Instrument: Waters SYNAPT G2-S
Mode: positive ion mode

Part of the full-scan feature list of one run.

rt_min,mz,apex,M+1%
0.45,278.9543,5.8e2,-
0.45,367.1552,5.1e2,-
0.45,244.7878,3.9e2,-
0.45,351.1416,3.9e2,-
0.53,817.6578,1.7e3,30
0.59,465.3425,9.3e2,-
0.59,787.6053,8.7e2,-
0.59,271.1532,7.3e2,-
0.59,211.1807,5.0e2,-
0.64,774.6016,5.0e2,-
0.73,409.2830,1.2e3,-
0.73,841.6721,1.1e3,-
0.73,787.6153,6.0e2,-
0.73,804.6530,5.0e2,-
0.73,341.3537,4.8e2,-
0.73,405.2252,4.7e2,-
0.73,193.1698,4.2e2,-
0.73,175.1441,4.1e2,-
0.73,709.1321,4.0e2,-
0.73,393.2101,3.3e2,-
0.73,831.6518,3.2e2,-
0.78,731.1381,1.2e3,-
0.78,309.2145,6.9e2,-
0.78,336.6888,4.6e2,-
0.78,313.3212,4.0e2,-
0.78,308.2305,3.5e2,-
0.86,192.1387,9.0e2,-
0.86,835.5972,6.1e2,-
0.86,707.1159,5.6e2,-
0.86,400.9840,4.8e2,-
0.86,414.2662,4.0e2,-
0.86,215.8449,3.8e2,-
0.92,780.1442,1.9e3,-
0.92,320.7161,5.9e2,-
0.92,158.9787,4.6e2,-
0.92,808.7375,3.3e2,-
0.92,144.9825,3.2e2,-
1.00,831.6892,9.1e2,-
1.00,814.6314,6.1e2,-
1.00,822.7520,5.9e2,-
1.00,371.0656,5.5e2,-
1.00,241.2352,5.5e2,-
1.00,380.2946,5.2e2,-
1.00,323.1954,5.1e2,-
1.00,349.3289,3.7e2,-
1.00,747.5414,3.4e2,-
1.06,247.1818,1.2e3,-
1.06,551.5055,7.3e2,-
1.06,732.1432,5.2e2,-
1.06,759.5636,4.7e2,-
1.12,844.6840,9.0e2,-
1.20,551.3272,1.2e4,-
1.35,479.2777,9.7e3,-
1.35,459.3075,9.7e3,-
1.35,489.3188,9.6e3,-
1.35,133.0649,9.1e3,-
1.35,221.0823,5.5e3,-
1.35,267.2102,4.9e3,-
1.41,177.1124,9.8e3,-
1.41,327.2006,7.5e3,-
1.41,283.1748,7.4e3,-
1.41,311.2363,6.8e3,-
1.41,221.1381,4.3e3,-
1.50,165.0482,1.0e4,-
1.50,437.3038,8.9e3,-
1.50,443.3133,7.6e3,-
1.50,455.3139,6.6e3,-
1.50,361.2000,6.6e3,-
1.50,395.2931,6.6e3,-
1.50,161.1326,2.9e3,-
1.56,439.3197,1.0e4,-
1.56,471.3090,9.6e3,-
1.56,470.3256,9.5e3,-
1.56,453.2987,7.0e3,-
1.56,347.1848,6.5e3,-
1.56,345.2058,5.4e3,-
1.56,456.3133,3.3e3,-
1.62,575.5012,1.3e4,-
1.62,442.3320,9.0e3,-
1.62,810.5253,8.2e3,-
1.62,429.2982,8.1e3,-
1.62,411.2885,4.1e3,-
1.62,473.3236,4.1e3,-
1.62,441.2973,3.6e3,-
1.70,284.3307,1.2e4,-
1.85,417.3353,1.3e4,-
1.85,371.2267,1.1e4,-
1.85,460.2838,8.6e3,-
1.85,383.2943,7.5e3,-
1.85,772.5826,7.0e3,-
1.85,485.2873,6.1e3,-
1.85,365.2834,5.9e3,-
1.85,796.5202,5.0e3,-
1.85,297.2207,4.4e3,-
1.92,541.2578,1.2e4,-
1.92,512.2664,1.1e4,-
1.92,425.3035,1.0e4,-
1.92,413.3042,9.8e3,-
1.92,427.3196,9.2e3,-
1.92,790.5411,5.1e3,-
1.92,494.2927,4.2e3,-
2.06,498.3148,9.5e3,-
2.06,269.1897,5.3e3,-
2.06,144.0912,4.3e3,-
2.13,288.1261,1.2e4,-
2.13,366.1724,1.1e4,-
2.13,166.0754,1.1e4,-
2.13,251.1791,1.1e4,-
2.13,147.1169,1.1e4,-
2.13,207.1168,1.1e4,-
2.13,327.2673,1.1e4,-
2.13,175.1119,1.0e4,-
2.13,481.3139,1.0e4,-
2.13,481.2451,1.0e4,-
2.13,373.2729,9.8e3,-
2.13,302.1411,9.6e3,-
2.13,175.1483,9.2e3,-
2.13,189.1275,9.2e3,-
2.13,316.1572,8.8e3,-
2.13,213.1273,8.6e3,-
2.13,180.0913,8.2e3,-
2.13,154.0765,7.9e3,-
2.13,215.1431,7.6e3,-
2.13,177.1273,7.5e3,-
2.13,480.5795,7.1e3,-
2.13,481.1571,6.6e3,-
2.13,182.1073,6.6e3,-
2.13,267.1741,6.3e3,-
2.13,208.1237,6.0e3,-
2.13,128.0179,5.8e3,-
2.13,191.1430,5.6e3,-
2.13,163.1117,4.8e3,-
2.13,480.7873,4.2e3,-
2.13,226.1677,3.7e3,-
2.13,186.1359,3.6e3,-
2.13,252.1846,3.6e3,-
2.13,290.1414,3.3e3,-
2.13,481.0398,3.3e3,-
2.13,199.1118,2.9e3,-
2.13,187.1118,2.8e3,-
2.13,107.0856,2.3e3,-
2.21,498.2588,1.1e4,-
2.21,194.1078,1.0e4,-
2.21,261.1634,9.2e3,-
2.21,221.1329,8.5e3,-
2.21,191.0855,7.9e3,-
2.21,205.1009,7.7e3,-
2.21,189.0700,7.7e3,-
2.21,275.1791,7.1e3,-
2.21,192.0930,6.5e3,-
2.21,219.1176,6.4e3,-
2.21,293.1896,6.0e3,-
2.21,541.3405,5.9e3,-
2.21,279.1742,5.2e3,-
2.21,239.1443,3.7e3,-
2.21,666.3818,3.4e3,-
2.27,559.3496,8.2e3,-
2.27,554.2225,6.4e3,-
2.27,492.2394,3.3e3,-
2.27,243.0876,2.0e3,-
2.36,696.4356,1.2e4,38
2.36,608.3829,1.1e4,-
2.36,136.0394,1.1e4,-
2.36,673.3394,1.1e4,-
2.36,298.0966,8.6e3,-
2.36,541.2602,8.4e3,-
2.36,629.3127,8.4e3,-
2.36,653.4165,7.1e3,-
2.36,468.3459,7.0e3,-
2.36,688.3436,7.0e3,-
2.36,333.2206,3.5e3,-
2.36,663.4509,3.5e3,-
2.36,413.3399,2.9e3,-
2.42,740.4605,1.3e4,37
2.42,828.5132,1.0e4,-
2.42,632.4027,9.3e3,43
2.42,805.4176,8.0e3,-
2.42,453.2079,7.6e3,-
2.42,585.2853,7.1e3,-
2.42,644.3744,6.7e3,-
2.42,284.1138,6.6e3,-
2.42,409.1816,6.5e3,-
2.42,849.4423,6.3e3,-
2.42,381.3142,6.2e3,-
2.42,495.2879,6.1e3,-
2.42,844.5237,5.0e3,-
2.42,417.3349,4.9e3,-
2.42,796.5205,4.7e3,-
2.42,560.3336,4.7e3,-
2.42,208.1693,4.2e3,-
2.42,486.3555,4.0e3,-
2.42,365.1560,3.9e3,-
2.42,802.5354,3.1e3,-
2.42,820.5818,3.0e3,-
2.42,415.3186,2.7e3,-
2.42,284.3307,2.2e3,-
2.50,664.3426,8.9e3,36
2.50,612.3046,4.3e3,-
2.50,248.1516,4.1e3,-
2.50,761.2178,3.6e3,-
2.50,835.2359,3.2e3,-
2.50,822.5666,3.1e3,-
2.50,103.9555,2.7e3,-
2.50,746.5627,2.5e3,-
2.50,409.3086,2.2e3,-
2.56,759.2202,9.2e3,-
2.56,584.2602,6.0e3,-
2.56,139.0979,5.8e3,-
2.56,299.1386,5.4e3,-
2.56,452.2666,4.1e3,-
2.56,369.2412,3.7e3,-
2.56,122.0711,3.3e3,-
2.56,579.2345,2.2e3,-
2.56,429.0877,2.0e3,-
2.56,255.0908,1.9e3,-
2.63,415.0349,1.8e3,-
2.71,518.2528,1.3e4,35
2.71,426.3561,1.2e4,-
2.71,522.2824,1.1e4,25
2.71,512.2657,9.1e3,-
2.71,448.3407,5.7e3,-
2.71,642.3583,5.7e3,-
2.71,558.3538,5.1e3,-
2.71,351.2308,5.0e3,-
2.71,411.3239,4.5e3,-
2.71,428.3710,4.0e3,-
2.71,556.3758,3.9e3,-
2.71,554.3195,3.8e3,-
2.71,393.3144,3.6e3,-
2.71,687.1988,3.0e3,-
2.71,268.2630,2.4e3,-
2.71,356.0696,2.2e3,-
2.71,520.3042,2.2e3,-
2.77,448.2498,1.1e4,-
2.77,703.5714,1.0e4,41
2.77,400.3402,8.6e3,-
2.77,424.3404,8.0e3,-
2.77,398.3240,4.6e3,-
2.77,504.3090,4.1e3,-
2.77,464.3138,3.2e3,-
2.77,559.2527,2.2e3,-
2.86,234.1483,8.3e3,-
2.86,382.2938,5.2e3,-
2.86,414.3014,2.9e3,-
2.92,603.3650,9.2e3,-
2.92,556.3405,8.3e3,42
2.92,500.2195,5.9e3,35
2.92,462.9774,3.1e3,-
3.00,255.1741,1.1e4,-
3.00,462.4935,1.1e4,33
3.00,463.0426,1.0e4,-
3.00,463.0226,9.3e3,-
3.00,462.2252,9.1e3,-
3.00,176.0620,8.9e3,-
3.00,182.1071,8.7e3,-
3.00,281.2259,8.1e3,-
3.00,462.9575,8.1e3,-
3.00,192.0930,7.3e3,-
3.00,208.1234,5.8e3,-
3.00,177.0692,5.5e3,-
3.00,163.0543,5.4e3,-
3.00,127.0542,5.0e3,-
3.00,205.1009,4.9e3,-
3.00,464.2108,4.6e3,-
3.00,533.3232,4.2e3,-
3.00,337.2790,4.0e3,-
3.00,242.1981,4.0e3,-
3.00,462.8414,3.7e3,-
3.00,164.0612,3.4e3,-
3.00,283.2051,3.4e3,-
3.00,126.0465,3.4e3,-
3.00,203.0850,3.3e3,-
3.00,276.1259,3.2e3,-
3.00,233.1323,3.1e3,-
3.00,190.0764,3.0e3,-
3.00,462.6632,2.7e3,-
3.00,463.8517,2.2e3,-
3.07,192.0813,1.3e4,-
3.07,408.2192,1.2e4,27
3.07,170.1071,1.2e4,-
3.07,207.1166,1.1e4,-
3.07,168.0932,1.0e4,-
3.07,463.2323,9.9e3,56
3.07,265.1946,9.5e3,23
3.07,281.1897,9.4e3,-
3.07,185.0961,9.1e3,-
3.07,191.0854,8.4e3,-
3.07,196.1231,8.2e3,-
3.07,279.2101,8.0e3,29
3.07,463.0130,8.0e3,-
3.07,462.9827,7.2e3,-
3.07,309.2208,7.1e3,-
3.07,189.0699,6.8e3,-
3.07,462.8565,6.6e3,105
3.07,463.1823,6.6e3,-
3.07,328.1571,6.5e3,-
3.07,248.0952,6.2e3,-
3.07,340.1572,5.9e3,-
3.07,274.1105,5.6e3,-
3.07,462.8059,5.4e3,-
3.07,262.1104,4.6e3,-
3.07,150.0466,4.5e3,-
3.07,283.2413,4.2e3,-
3.07,464.1911,4.1e3,-
3.07,187.1116,3.8e3,-
3.07,250.1683,3.7e3,-
3.07,260.0947,3.6e3,-
3.07,151.0540,3.5e3,-
3.07,206.1081,3.2e3,-
3.07,252.1836,3.0e3,-
3.07,202.0779,2.8e3,-
3.07,434.2348,2.7e3,-
3.07,250.1102,2.0e3,-
3.07,463.7712,2.0e3,-
3.13,411.2285,8.6e3,30
3.13,463.0528,4.6e3,129
3.13,463.1569,4.3e3,86
3.13,462.7050,3.6e3,-
3.13,396.2575,3.1e3,-
3.13,554.2882,2.8e3,-
3.13,370.2034,2.3e3,-
3.21,429.2985,6.5e3,-
3.21,137.0459,6.2e3,-
3.21,616.3439,5.1e3,-
3.21,520.2316,2.6e3,-
3.28,526.3273,1.2e4,35
3.28,548.3666,8.8e3,25
3.28,550.3845,7.5e3,-
3.28,552.4003,7.2e3,33
3.28,538.3840,6.8e3,-
3.28,516.3201,3.4e3,-
3.28,536.1633,2.3e3,-
3.36,330.1727,1.9e3,-
3.42,481.2453,5.7e3,-
3.42,463.0655,5.2e3,-
3.42,651.3510,4.9e3,-
3.42,481.1501,4.0e3,-
3.42,396.2189,3.2e3,-
3.42,481.2094,3.2e3,-
3.42,481.2292,2.9e3,-
3.42,462.7319,2.9e3,-
3.42,206.0480,2.4e3,-
3.51,325.2521,1.0e4,-
3.51,327.2674,7.9e3,-
3.51,481.3377,4.2e3,-
3.51,496.3035,3.3e3,-
3.51,231.1740,3.0e3,-
3.51,315.1449,3.0e3,-
3.51,394.2035,2.6e3,-
3.51,247.1478,2.6e3,-
3.51,290.1414,2.5e3,-
3.51,149.1325,2.5e3,-
3.57,307.2414,9.1e3,26
3.57,378.1725,6.3e3,-
3.57,124.9999,4.7e3,-
3.57,498.3145,4.5e3,-
3.57,505.3465,4.4e3,-
3.57,427.2231,4.0e3,-
3.57,497.3741,3.9e3,-
3.57,456.1674,3.2e3,-
3.57,462.8242,3.0e3,-
3.57,225.1273,2.9e3,-
3.57,392.1877,2.8e3,-
3.57,201.1271,2.7e3,-
3.57,220.1236,2.6e3,-
3.57,127.0245,2.6e3,-
3.57,492.2415,2.2e3,-
3.63,574.2191,1.2e4,-
3.63,476.3111,4.4e3,-
3.63,510.3892,2.2e3,-
3.63,496.4900,2.0e3,-
3.71,476.2451,1.2e4,30
3.71,508.3736,6.5e3,-
3.71,508.3386,5.4e3,-
3.71,458.2344,3.2e3,-
3.71,351.2311,2.4e3,-
3.78,468.3063,6.8e3,-
3.78,463.1437,5.6e3,-
3.78,534.2931,5.5e3,-
3.78,495.2889,4.0e3,-
3.78,540.2389,3.4e3,-
3.78,333.2207,2.1e3,-
3.86,448.2506,1.1e4,31
3.86,467.2667,6.9e3,-
3.86,476.2801,6.2e3,-
3.86,508.2794,4.2e3,-
3.86,550.2221,3.8e3,-
3.86,541.2803,3.5e3,-
3.86,323.2364,3.4e3,-
3.86,341.0174,2.4e3,-
3.86,246.1810,2.4e3,-
3.92,394.1489,6.2e3,-
3.92,627.5306,2.5e3,-
3.92,208.1696,2.2e3,-
3.92,617.3799,2.1e3,-
4.00,558.2521,1.1e4,-
4.00,313.2736,7.9e3,-
4.00,561.3540,6.2e3,38
4.00,478.2929,6.2e3,42
4.00,462.7599,3.8e3,-
